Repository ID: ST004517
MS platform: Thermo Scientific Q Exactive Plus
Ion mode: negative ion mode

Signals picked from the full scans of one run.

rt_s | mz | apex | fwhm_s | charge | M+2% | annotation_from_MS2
676 | 357.0619 | 8.1e6 | 4 | 1 | 3 |
676 | 459.2391 | 8.7e5 | 4 | 1 | - | C26H35O7-
679 | 453.2860 | 3.6e6 | 4 | 1 | 5 | C25H41O7-
679 | 407.2804 | 3.1e6 | 4 | 1 | 4 | C24H39O5-
679 | 329.2336 | 6.1e6 | 4 | 1 | 2 |
681 | 401.0879 | 3.0e7 | 3 | 1 | 4 |
682 | 499.3281 | 9.3e5 | 3 | 1 | - |
683 | 292.1591 | 3.0e6 | 6 | 1 | 4 | C13H26NO4S-
683 | 316.1589 | 1.1e6 | 6 | 1 | 5 | C15H26NO4S-
684 | 517.2444 | 1.6e7 | 3 | 1 | 6 |
684 | 580.2401 | 1.3e6 | 4 | 1 | 7 |
686 | 491.1198 | 2.5e7 | 3 | 1 | 5 | C23H23O12-
686 | 112.9857 | 1.8e6 | 17 | - | - |
686 | 508.1099 | 1.4e6 | 3 | 1 | 4 |
686 | 483.3334 | 9.2e5 | 3 | 1 | 6 |
686 | 146.9661 | 8.9e5 | 14 | - | - |
687 | 445.1143 | 9.5e5 | 3 | 1 | 4 |
687 | 301.2023 | 2.6e6 | 3 | 1 | - |
688 | 229.1448 | 7.4e6 | 3 | 1 | 1 | C12H21O4-
691 | 535.1462 | 1.9e6 | 3 | 1 | 6 |
691 | 112.9856 | 1.5e6 | 5 | - | - |
693 | 459.2390 | 1.2e7 | 4 | 1 | 5 |
693 | 464.3017 | 2.8e6 | 4 | 1 | 5 |
693 | 513.3435 | 1.2e6 | 4 | 1 | 6 |
693 | 498.2898 | 1.1e6 | 4 | 1 | - |
693 | 497.3486 | 1.1e6 | 4 | 1 | - |
695 | 579.1723 | 1.3e6 | 3 | 1 | 7 |
696 | 481.3173 | 2.0e6 | 3 | 1 | 5 |
696 | 471.2424 | 9.0e5 | 3 | 1 | 3 |
698 | 623.1981 | 1.3e6 | 3 | 1 | 8 |
701 | 667.2243 | 1.4e6 | 2 | 1 | 9 |
701 | 513.3434 | 1.4e6 | 4 | 1 | 5 |
701 | 459.2389 | 3.6e7 | 3 | 1 | 5 |
701 | 522.2346 | 3.0e6 | 3 | 1 | 5 |
702 | 306.1746 | 1.2e6 | 5 | 1 | 4 | C14H28NO4S-
702 | 544.2554 | 9.2e5 | 3 | 1 | 7 |
702 | 465.3222 | 8.6e5 | 3 | 1 | 5 |
702 | 393.2648 | 1.3e6 | 2 | 1 | - | C23H37O5-
702 | 711.2506 | 1.3e6 | 2 | 1 | 11 |
704 | 755.2988 | 8.9e5 | 3 | 1 | 10 |
706 | 495.3332 | 1.2e6 | 3 | 1 | - |
708 | 190.9287 | 9.8e5 | 94 | 1 | - |
710 | 359.1901 | 3.4e6 | 4 | 1 | 4 |
712 | 313.1085 | 2.1e6 | 2 | 1 | 2 | C18H17O5-
713 | 495.3332 | 9.8e5 | 4 | 1 | - |
718 | 466.2348 | 1.6e6 | 3 | 1 | 5 | C26H32N3O5-
718 | 565.3384 | 1.2e6 | 3 | 1 | 7 |
718 | 146.9661 | 1.2e6 | 21 | - | - |
718 | 315.1816 | 1.1e6 | 3 | 1 | - | C16H27O6-
719 | 112.9856 | 1.9e6 | 29 | - | - |
720 | 321.2074 | 9.6e5 | 3 | 1 | 2 | C19H29O4-
723 | 407.2805 | 1.4e6 | 3 | 1 | 4 | C24H39O5-
725 | 286.2392 | 1.5e6 | 3 | 1 | - |
725 | 146.9661 | 1.1e6 | 4 | - | - |
725 | 483.3331 | 1.0e7 | 3 | 1 | 5 |
727 | 487.2341 | 1.6e6 | 3 | 1 | 5 |
731 | 465.3219 | 2.8e6 | 2 | 1 | 4 |
732 | 437.2910 | 1.0e6 | 3 | 1 | - |
732 | 581.2792 | 9.8e5 | 5 | 1 | 6 |
733 | 311.1868 | 8.7e5 | 3 | 1 | - |
733 | 497.3487 | 4.8e6 | 3 | 1 | 6 |
733 | 379.0764 | 1.1e6 | 3 | 1 | - |
733 | 353.0833 | 8.8e5 | 3 | 1 | - |
734 | 453.2860 | 5.4e6 | 3 | 1 | 5 |
734 | 407.2804 | 4.0e6 | 3 | 1 | 4 |
734 | 116.9286 | 1.1e6 | 38 | - | - |
734 | 285.0771 | 2.3e6 | 3 | 1 | - | isosakuranetin, C16H14O5 [M-H]-
734 | 449.3275 | 1.1e6 | 4 | 1 | 5 |
734 | 146.9660 | 9.1e5 | 9 | - | - |
735 | 112.9856 | 1.8e6 | 9 | - | - |
736 | 448.3071 | 1.9e6 | 3 | 1 | 4 |
736 | 563.3228 | 1.6e6 | 3 | 1 | - | C31H47O9-
738 | 371.0776 | 2.6e6 | 2 | 1 | 3 |
739 | 437.2911 | 1.6e7 | 3 | 1 | 4 |
739 | 497.3488 | 4.5e6 | 3 | 1 | 6 |
739 | 481.3538 | 2.5e6 | 4 | 1 | 6 |
739 | 391.2854 | 1.7e6 | 3 | 1 | - |
741 | 593.3347 | 6.6e6 | 4 | 1 | - |
741 | 112.9856 | 1.9e6 | 7 | - | - |
741 | 146.9661 | 1.2e6 | 6 | - | - |
741 | 549.1043 | 1.0e7 | 3 | 1 | 7 |
743 | 595.3503 | 2.7e7 | 3 | 1 | 8 |
743 | 617.3322 | 1.0e6 | 3 | 1 | 8 |
743 | 658.3460 | 9.2e5 | 3 | 1 | 9 |
743 | 293.1761 | 1.8e6 | 3 | 1 | - |
744 | 593.1304 | 1.4e7 | 3 | 1 | 7 |
744 | 391.2855 | 5.8e6 | 3 | 1 | 4 |
744 | 267.1241 | 1.3e6 | 3 | 1 | - | C14H19O5-
745 | 533.3488 | 1.6e6 | 2 | 1 | - |
745 | 487.3431 | 1.1e6 | 3 | 1 | 5 |
746 | 683.1617 | 3.6e6 | 3 | 1 | 8 |
746 | 443.0888 | 1.2e6 | 4 | 1 | - |
748 | 279.1092 | 1.3e6 | 3 | 1 | 6 |
748 | 417.0957 | 1.1e6 | 3 | 1 | - |
749 | 215.1654 | 2.3e6 | 2 | 1 | - | C12H23O3-
749 | 112.9856 | 2.1e6 | 6 | - | - |
750 | 459.2027 | 1.3e6 | 3 | 1 | 4 |
754 | 437.2911 | 1.1e7 | 3 | 1 | 4 |
754 | 391.2856 | 9.4e6 | 3 | 1 | - | C24H39O4-
754 | 465.3222 | 2.4e6 | 3 | 1 | - |
755 | 443.0887 | 9.8e5 | 5 | 1 | - |
757 | 435.2753 | 1.7e6 | 2 | 1 | - |
757 | 479.3379 | 1.2e6 | 3 | 1 | - |
757 | 391.2855 | 2.2e7 | 3 | 1 | 4 | C24H39O4-
757 | 437.2909 | 1.3e7 | 3 | 1 | 5 |
757 | 345.2106 | 1.9e6 | 3 | 1 | 4 |
757 | 459.2735 | 1.3e6 | 3 | 1 | 4 | C25H40NaO6-
757 | 783.6009 | 1.1e6 | 3 | 1 | - |
757 | 476.3017 | 1.0e6 | 3 | 1 | - | C27H42NO6-
758 | 481.1081 | 1.1e6 | 3 | 1 | - |
758 | 491.3380 | 1.0e6 | 3 | 1 | - |
759 | 425.1493 | 9.2e5 | 3 | 1 | 8 |
760 | 239.1292 | 3.3e6 | 3 | 1 | - | C13H19O4-
760 | 383.0776 | 1.1e6 | 3 | 1 | - | C20H15O8-
763 | 435.2754 | 1.1e6 | 3 | 1 | - | C25H39O6-
763 | 459.2026 | 9.8e6 | 3 | 1 | 5 |
763 | 319.1916 | 3.3e6 | 2 | 1 | 2 | C19H27O4-
763 | 116.9286 | 1.8e6 | 30 | - | - |
763 | 365.1970 | 1.5e6 | 3 | 1 | - | C20H29O6-
763 | 507.1012 | 1.4e6 | 4 | 1 | - |
763 | 449.1738 | 1.0e6 | 3 | 1 | 29 |
763 | 498.2136 | 9.1e5 | 3 | 1 | - |
764 | 112.9856 | 2.6e6 | 18 | - | - |
764 | 345.2106 | 1.9e6 | 2 | 1 | 4 |
765 | 313.2387 | 7.6e6 | 3 | 1 | 2 |
765 | 101.9809 | 1.1e6 | 11 | - | - |
765 | 194.0824 | 3.4e6 | 4 | 1 | - |
766 | 437.2911 | 1.7e6 | 3 | 1 | - |
767 | 741.1464 | 1.4e6 | 3 | 1 | 11 |
769 | 389.2701 | 2.0e6 | 3 | 1 | - | C24H37O4-
769 | 435.2756 | 1.0e6 | 3 | 1 | - |
770 | 489.1309 | 2.1e6 | 3 | 1 | - |
770 | 785.1957 | 1.1e6 | 3 | 1 | 12 |
771 | 112.9857 | 2.4e6 | 5 | - | - |
773 | 438.2631 | 9.5e5 | 4 | 1 | 3 |
774 | 449.3277 | 1.2e6 | 2 | 1 | 4 |
774 | 495.3335 | 1.2e6 | 3 | 1 | - |
777 | 553.1434 | 1.6e6 | 3 | 1 | - |
777 | 345.2108 | 9.5e5 | 3 | 1 | - |
777 | 383.3282 | 9.0e5 | 3 | 1 | - |
778 | 315.2543 | 1.7e6 | 2 | 1 | - |
779 | 653.1517 | 2.0e6 | 2 | 1 | 9 |
780 | 437.2911 | 9.4e6 | 3 | 1 | 4 | C25H41O6-
780 | 391.2855 | 1.4e6 | 3 | 1 | - |
781 | 481.3538 | 8.4e6 | 3 | 1 | 6 |
781 | 112.9857 | 2.6e6 | 9 | - | - |
782 | 617.1556 | 1.4e6 | 3 | 1 | - |
783 | 1127.9516 | 1.4e6 | 3 | 1 | 27 |
785 | 315.2541 | 4.9e6 | 3 | 1 | - |
785 | 553.1433 | 1.6e6 | 3 | 1 | - |
786 | 783.6007 | 5.1e7 | 2 | 1 | 16 |
787 | 391.2854 | 1.1e8 | 4 | 1 | 4 |
787 | 437.2908 | 1.0e8 | 4 | 1 | 5 |
787 | 476.3018 | 7.9e6 | 4 | 1 | 5 |
787 | 781.5855 | 4.5e6 | 3 | 1 | - |
787 | 805.5835 | 4.2e6 | 3 | 1 | 16 |
787 | 427.2622 | 2.5e6 | 4 | 1 | 34 |
787 | 454.2812 | 2.3e6 | 3 | 1 | - |
787 | 116.9286 | 2.0e6 | 32 | - | - |
787 | 84.0090 | 1.4e6 | 5 | 1 | - |
788 | 389.2699 | 8.0e6 | 3 | 1 | - | C24H37O4-
788 | 533.1204 | 6.2e6 | 3 | 1 | - |
788 | 435.2754 | 3.3e6 | 3 | 1 | - |
788 | 459.2730 | 2.9e6 | 6 | 1 | 3 |
788 | 572.1313 | 1.2e6 | 2 | 1 | - |
788 | 474.2862 | 1.1e6 | 3 | 1 | - |
789 | 415.2817 | 3.0e6 | 3 | 1 | 3 | C21H39N2O6-
790 | 617.1556 | 1.6e6 | 3 | 1 | 3 |
791 | 112.9856 | 2.6e6 | 8 | - | - |
791 | 265.1482 | 3.8e6 | 5 | 1 | 4 |
792 | 597.1333 | 4.1e6 | 3 | 1 | 3 |
792 | 636.1441 | 1.2e6 | 3 | 1 | - |
793 | 481.3539 | 4.3e6 | 4 | 1 | 5 |
793 | 309.1534 | 1.4e6 | 3 | 1 | - |
793 | 347.2231 | 2.2e6 | 3 | 1 | - |
794 | 783.6583 | 5.0e6 | 3 | 1 | 14 |
794 | 449.3274 | 1.5e6 | 3 | 1 | 6 | C27H45O5-
794 | 822.6706 | 1.2e6 | 3 | 1 | 16 |
794 | 681.1681 | 1.2e6 | 5 | 1 | 4 |
794 | 495.3331 | 1.1e6 | 4 | 1 | - | C28H47O7-
796 | 661.1452 | 1.9e6 | 3 | 1 | - |
798 | 452.2783 | 2.7e6 | 3 | 1 | 4 |
798 | 510.2895 | 1.7e6 | 4 | 1 | 3 |
798 | 725.1577 | 9.6e5 | 3 | 1 | - |
799 | 271.2279 | 1.8e7 | 2 | 1 | 2 |
799 | 533.1206 | 1.3e6 | 5 | 1 | 3 |
799 | 339.2153 | 1.3e6 | 2 | 1 | - |
800 | 597.1328 | 4.5e6 | 5 | 1 | 3 |
800 | 636.1436 | 1.1e6 | 6 | 1 | 4 |
801 | 295.2280 | 2.6e6 | 3 | 1 | - |
804 | 661.1453 | 3.4e6 | 4 | 1 | - |
804 | 700.1563 | 1.2e6 | 5 | 1 | 4 |
804 | 112.9856 | 3.1e6 | 14 | - | - |
804 | 429.2972 | 1.8e6 | 4 | 1 | 4 | C22H41N2O6-
805 | 337.2388 | 1.6e6 | 3 | 1 | 3 | C20H33O4-
807 | 124.0016 | 1.1e6 | 11 | - | - |
808 | 471.3481 | 1.7e6 | 4 | 1 | 6 | C30H47O4-
808 | 725.1579 | 1.6e6 | 5 | - | - |
808 | 764.1910 | 1.3e6 | 4 | 1 | 4 |
808 | 233.1549 | 3.9e6 | 3 | 1 | - |
